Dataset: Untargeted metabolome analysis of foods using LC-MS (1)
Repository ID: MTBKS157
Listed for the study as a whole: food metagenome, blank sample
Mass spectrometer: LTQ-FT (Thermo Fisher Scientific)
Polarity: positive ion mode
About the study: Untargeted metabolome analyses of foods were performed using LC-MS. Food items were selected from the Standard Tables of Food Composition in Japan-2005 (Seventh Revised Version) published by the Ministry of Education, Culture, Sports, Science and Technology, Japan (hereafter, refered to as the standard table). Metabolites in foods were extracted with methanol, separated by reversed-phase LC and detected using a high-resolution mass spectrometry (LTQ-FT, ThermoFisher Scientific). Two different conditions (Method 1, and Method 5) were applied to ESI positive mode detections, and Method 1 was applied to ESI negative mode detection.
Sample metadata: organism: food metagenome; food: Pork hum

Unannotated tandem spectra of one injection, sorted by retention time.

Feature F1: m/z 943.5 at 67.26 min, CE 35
908.0|100
827.3|77
796.2|62
737.6|37
409.4|30
797.4|26
897.3|24
351.3|14
581.5|7

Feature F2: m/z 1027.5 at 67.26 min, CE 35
730.1|100
651.3|47
927.5|46
991.4|20
829.4|18
482.2|12
792.6|12
983.9|7
911.3|5

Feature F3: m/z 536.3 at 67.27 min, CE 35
519.5|100
518.5|30
364.7|8
458.5|6
501.5|6
500.6|5

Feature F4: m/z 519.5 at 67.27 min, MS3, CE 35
501.5|100
184.2|10
459.4|10
185.1|9
500.5|5

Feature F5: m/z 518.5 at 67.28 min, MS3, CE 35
458.6|100
314.4|16
501.1|13
189.0|13
440.7|10
253.5|9
501.7|7
325.0|7
358.2|6
500.1|5

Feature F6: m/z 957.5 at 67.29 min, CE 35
598.3|100
440.0|75
421.4|71
616.2|44
422.6|42
838.9|19
444.9|14
582.6|12
363.6|10

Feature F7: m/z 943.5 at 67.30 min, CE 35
909.0|100
442.2|92
424.5|64
475.5|50
589.6|28
287.1|16

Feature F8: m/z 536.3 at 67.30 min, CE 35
519.5|100
518.4|38

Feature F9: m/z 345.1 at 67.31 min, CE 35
327.4|100
241.3|88
182.9|60
309.4|52
326.8|44
313.2|35
300.5|33
325.7|19
240.3|19
304.2|15

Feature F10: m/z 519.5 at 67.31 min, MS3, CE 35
501.5|100
184.0|25

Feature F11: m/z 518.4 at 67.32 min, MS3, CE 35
458.8|100
500.3|59
198.9|23
379.1|19
212.7|7
440.8|6

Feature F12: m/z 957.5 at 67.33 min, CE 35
598.4|100
682.9|65
393.7|39
515.9|27
879.4|26
597.7|25
796.1|21
270.2|20
527.6|9

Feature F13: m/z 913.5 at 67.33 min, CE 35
847.2|100
312.7|75
565.5|59
682.3|34

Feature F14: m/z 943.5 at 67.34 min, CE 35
872.9|100
716.4|88
890.2|80
768.6|77
605.6|50
926.5|24
766.0|18

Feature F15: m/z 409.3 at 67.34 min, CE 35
373.4|100
391.4|55
355.1|9
390.7|8
349.4|7
197.3|5
295.2|4
351.3|4
264.8|4
392.4|4

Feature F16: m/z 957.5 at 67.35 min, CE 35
785.3|100
616.7|42
369.0|34
476.2|33
597.7|28
615.9|23
599.8|23

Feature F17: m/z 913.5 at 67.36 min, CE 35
322.2|100
246.4|41

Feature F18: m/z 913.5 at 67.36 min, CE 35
642.9|100
500.5|96
606.4|84
896.8|84
268.8|84
827.8|71
896.2|51
794.5|39
722.5|38
458.1|23

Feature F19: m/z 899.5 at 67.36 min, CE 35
881.4|100
466.3|71
843.8|28
266.8|10

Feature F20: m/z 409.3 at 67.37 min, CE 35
391.2|100
373.3|97
293.7|22
355.3|20
351.3|20
374.4|16
318.2|15
336.4|13
330.2|10
392.4|10

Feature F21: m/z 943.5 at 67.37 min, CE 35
899.2|100
877.1|87
441.2|63
900.5|32
927.0|26
874.7|26
665.3|22
798.6|19
618.1|18
894.8|17

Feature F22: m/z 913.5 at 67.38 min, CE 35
895.7|100
774.3|47
707.6|31
322.9|31
499.2|5

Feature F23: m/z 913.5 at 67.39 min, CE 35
887.4|100
659.0|17

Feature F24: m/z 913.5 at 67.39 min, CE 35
822.1|100
801.6|46
297.4|35
747.5|34
581.4|9
759.0|8

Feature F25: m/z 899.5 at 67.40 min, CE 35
881.3|100
737.6|30
384.9|30
717.0|24
441.4|19
863.4|14

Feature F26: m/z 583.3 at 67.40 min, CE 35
565.2|100
341.3|35

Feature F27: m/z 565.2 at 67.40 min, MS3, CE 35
341.3|100

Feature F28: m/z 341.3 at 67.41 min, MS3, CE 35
265.2|100
285.4|72
201.2|60
151.1|38
125.2|17
122.7|12

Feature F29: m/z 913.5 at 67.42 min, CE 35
643.5|100
801.4|91
855.4|81
710.5|78
765.9|67
878.6|62
816.9|36
346.7|24

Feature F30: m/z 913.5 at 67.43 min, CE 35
655.6|100
662.3|88
858.0|85
739.4|82
259.3|54

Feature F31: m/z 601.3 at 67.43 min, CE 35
582.4|100
424.5|80
583.8|45
583.1|44
443.3|33
425.7|31
442.4|28
422.6|22
406.4|17
214.4|12

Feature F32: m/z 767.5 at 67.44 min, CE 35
441.4|100
627.7|58
681.0|56
749.3|25
328.5|13
427.0|13
409.4|12
637.4|8
287.3|8

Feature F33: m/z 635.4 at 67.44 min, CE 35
494.4|100
617.1|57
603.5|47
546.9|32
566.5|23
591.3|16
309.1|16
599.6|15
185.6|11
418.5|10

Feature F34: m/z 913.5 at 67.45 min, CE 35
897.4|100
783.3|34
873.7|30
672.9|13
695.0|11
348.0|8
729.3|7

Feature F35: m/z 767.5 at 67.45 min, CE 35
286.8|100
599.6|79
423.6|47
749.5|40
564.3|34
441.1|28

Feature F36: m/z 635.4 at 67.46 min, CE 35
494.3|100
603.4|55
599.4|34
591.6|33
521.8|15
469.6|14
399.0|13
562.3|13
617.3|12
590.2|11

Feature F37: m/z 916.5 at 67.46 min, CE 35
886.1|100

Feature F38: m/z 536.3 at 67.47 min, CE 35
518.4|100

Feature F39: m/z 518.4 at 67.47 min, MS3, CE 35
500.4|100
184.1|24

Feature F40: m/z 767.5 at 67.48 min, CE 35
590.9|100
425.3|80
749.7|36
369.8|21
565.6|18
633.8|17
220.8|8
599.6|7

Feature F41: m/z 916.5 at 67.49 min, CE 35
876.1|100
862.1|9
605.2|8
872.8|7

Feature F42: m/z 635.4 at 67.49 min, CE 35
494.4|100
603.6|34
617.4|24
599.2|22
602.8|12
333.4|10
561.6|10
540.9|9
395.4|7
635.0|7

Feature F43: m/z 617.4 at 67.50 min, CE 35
599.4|100
441.5|10
330.5|8
584.4|7
581.4|6
528.1|6
423.2|5
561.2|5
416.5|5

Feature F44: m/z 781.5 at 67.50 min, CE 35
466.3|100
541.3|99
378.3|35

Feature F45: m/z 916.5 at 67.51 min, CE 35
898.2|100
561.1|90
567.3|67
707.3|59
689.4|48
745.5|25
243.1|20
569.7|13
385.5|13

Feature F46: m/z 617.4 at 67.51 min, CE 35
599.3|100
581.3|19
441.4|9
423.3|6
321.3|5
365.7|5
449.2|5
421.5|5

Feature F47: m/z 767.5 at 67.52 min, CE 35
740.3|100
751.4|75
424.4|43
506.4|17
741.2|15
650.1|7

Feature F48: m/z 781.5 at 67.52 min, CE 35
628.8|100
349.5|42
423.4|31
414.4|16
599.4|15

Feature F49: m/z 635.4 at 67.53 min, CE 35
583.2|100
593.4|63
264.2|48
618.1|39
586.5|17
618.8|12
495.5|11
326.4|7

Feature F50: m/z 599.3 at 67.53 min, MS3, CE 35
581.5|100
572.3|44
455.6|24
405.6|24
466.2|20
441.4|18
423.5|15
221.4|12
445.5|5

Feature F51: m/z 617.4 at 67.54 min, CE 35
599.4|100
423.3|17
581.3|9

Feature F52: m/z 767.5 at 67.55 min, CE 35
573.7|100
750.0|66
405.5|44

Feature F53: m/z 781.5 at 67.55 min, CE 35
362.3|100
549.5|15

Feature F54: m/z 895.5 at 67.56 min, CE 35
840.4|100
424.5|36

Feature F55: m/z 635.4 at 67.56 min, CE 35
495.4|100
477.9|74
494.6|55
580.4|41
604.5|28
432.5|24
532.3|23
577.2|14

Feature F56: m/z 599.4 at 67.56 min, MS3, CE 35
581.2|100
388.3|49
419.5|43
285.5|40
229.2|40
247.4|27
329.3|22
555.4|18
551.2|17
423.5|16

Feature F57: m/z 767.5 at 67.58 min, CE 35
566.8|100

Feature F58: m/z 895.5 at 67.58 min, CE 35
653.5|100
836.9|68

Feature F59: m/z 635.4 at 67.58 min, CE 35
495.2|100
239.9|75
618.7|64

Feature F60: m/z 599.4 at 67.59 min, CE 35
581.5|100
423.4|65
441.4|38
405.4|25
351.3|9
421.3|6
563.3|5
365.3|5
247.2|4

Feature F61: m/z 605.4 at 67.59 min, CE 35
441.3|100
423.4|45
195.4|6
405.4|4

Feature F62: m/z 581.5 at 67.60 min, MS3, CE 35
405.6|100
222.2|40
334.9|35
297.3|32
403.5|32
487.5|32
369.4|31
365.4|30
191.3|28
255.2|25

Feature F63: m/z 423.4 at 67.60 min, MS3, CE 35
405.5|100
231.1|65
257.1|53
163.0|48
313.2|47
309.2|42
189.0|42
245.3|41
173.1|38
187.3|34

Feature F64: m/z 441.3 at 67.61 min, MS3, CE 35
423.4|100
203.1|7
247.3|7
219.0|7
383.2|6
261.3|5
215.3|4
275.3|4

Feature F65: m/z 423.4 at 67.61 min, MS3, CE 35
405.6|100
203.1|58
281.4|37
247.1|34
271.3|29
229.2|26
261.5|25
285.4|20
190.9|20
313.5|18

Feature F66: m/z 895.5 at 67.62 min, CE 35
763.6|100
780.0|68
593.6|38
388.2|9

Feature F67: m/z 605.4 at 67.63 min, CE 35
441.3|100
423.4|40
587.4|9
569.1|6
405.3|5

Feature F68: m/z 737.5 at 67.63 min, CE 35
441.4|100
605.0|66
259.4|37
569.3|36
423.2|23
719.7|20
245.3|20
551.2|19
701.7|17
533.3|10

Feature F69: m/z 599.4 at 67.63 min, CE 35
581.4|100
423.4|56
441.4|45
405.5|24
351.1|10
247.2|7
563.6|6
365.3|6
229.2|5
281.2|5

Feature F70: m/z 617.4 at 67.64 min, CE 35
600.3|100
599.5|56
582.3|35
545.4|25
377.2|22
511.0|19
556.7|18
412.4|16
406.6|16
241.3|15

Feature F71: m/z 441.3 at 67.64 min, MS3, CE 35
423.5|100
307.5|15
201.2|10
261.4|9
161.2|9
405.5|8
195.2|8
419.2|7
349.8|6
187.4|6

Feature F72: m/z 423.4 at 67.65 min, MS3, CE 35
405.3|100
139.3|34
191.2|24
301.1|20
173.1|20
325.2|16
219.6|14
378.9|14
287.3|11
160.8|11

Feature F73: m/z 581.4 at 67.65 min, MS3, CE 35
405.6|100
563.4|41
255.4|39
431.2|29
423.2|25
421.5|21
417.2|18
285.3|18
403.5|18
389.3|16

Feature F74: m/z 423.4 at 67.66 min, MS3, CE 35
215.2|100
199.0|44
189.2|40
405.5|39
205.2|32
231.3|32
259.4|31
395.4|30
295.2|28
365.7|27

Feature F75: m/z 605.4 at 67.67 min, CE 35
441.3|100
423.3|41
569.3|19
551.5|7

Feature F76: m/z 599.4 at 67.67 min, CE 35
581.5|100
423.4|54
441.3|29
405.5|22
351.2|12
365.3|7
379.3|5
563.5|5
203.2|4
217.1|4

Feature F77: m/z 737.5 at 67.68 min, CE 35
441.2|100
605.0|98
458.8|18
423.4|16
590.5|11
737.6|9
279.1|8
405.5|8
605.7|8
419.3|7

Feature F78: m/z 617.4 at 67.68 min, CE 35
600.3|100
582.4|22
601.1|11
419.6|7
495.5|7
245.2|7
411.4|6
351.5|6
347.4|6
424.5|5

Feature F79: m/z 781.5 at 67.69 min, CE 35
647.7|100
582.0|71
696.7|43
406.4|27
764.4|25
430.0|25
499.5|22

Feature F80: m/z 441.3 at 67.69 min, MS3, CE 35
423.5|100
405.6|25
411.6|12
329.3|9
233.3|7
201.3|7
202.9|7
207.2|6
383.7|6
213.4|5

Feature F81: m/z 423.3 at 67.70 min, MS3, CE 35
405.3|100
187.2|52
217.2|42
203.2|28
273.4|27
199.1|21
313.1|20
163.2|19
166.6|16
281.1|15

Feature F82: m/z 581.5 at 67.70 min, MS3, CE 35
405.6|100
443.5|52
281.2|39
563.6|37
321.1|31
253.4|26
283.3|22
213.1|22
173.2|20
361.4|19

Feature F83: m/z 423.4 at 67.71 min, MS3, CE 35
405.5|100
147.0|35
189.4|31
365.5|28
217.3|26
323.4|20
203.2|19
201.1|18
163.3|18
247.1|17

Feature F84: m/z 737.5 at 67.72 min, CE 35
605.1|100
660.7|28
719.1|17
506.9|15

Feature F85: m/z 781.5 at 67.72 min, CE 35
779.4|100
697.6|79

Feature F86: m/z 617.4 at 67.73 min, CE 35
600.3|100
586.6|50
582.0|22
585.5|15
599.1|14
423.7|10
384.1|10
424.4|9
482.0|7
202.2|6

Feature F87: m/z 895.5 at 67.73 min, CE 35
239.7|100
683.2|99
878.8|48
804.0|46
452.7|35

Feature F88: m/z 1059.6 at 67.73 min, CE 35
710.2|100

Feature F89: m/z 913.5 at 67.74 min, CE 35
604.8|100
380.9|28
711.3|28
767.1|15
303.9|10
423.6|10

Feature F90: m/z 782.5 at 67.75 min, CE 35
583.3|100
708.1|76
764.3|55
440.4|45
669.6|43

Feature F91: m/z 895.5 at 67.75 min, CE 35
825.6|100
324.0|19

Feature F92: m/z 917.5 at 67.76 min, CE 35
755.8|100
827.8|97
251.3|84
381.6|81
369.8|77
742.5|75
258.2|62
644.5|61
637.4|46
899.8|46

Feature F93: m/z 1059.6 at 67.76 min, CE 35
547.3|100
599.3|91
1013.7|62

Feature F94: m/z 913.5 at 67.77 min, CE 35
781.4|100
319.6|13
894.4|9

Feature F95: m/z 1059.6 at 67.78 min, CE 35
470.4|100
875.4|22
524.0|22

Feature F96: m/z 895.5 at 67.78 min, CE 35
816.6|100
878.5|80
704.8|18
843.3|8

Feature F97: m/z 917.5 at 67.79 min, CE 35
854.9|100
885.6|9

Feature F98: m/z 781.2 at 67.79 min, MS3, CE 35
488.2|100
709.2|26

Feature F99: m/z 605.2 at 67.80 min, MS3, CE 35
177.9|100
578.7|17

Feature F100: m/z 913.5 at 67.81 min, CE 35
383.5|100
755.3|75
843.3|46
423.4|36
833.7|29
895.1|16
599.6|13
781.2|11
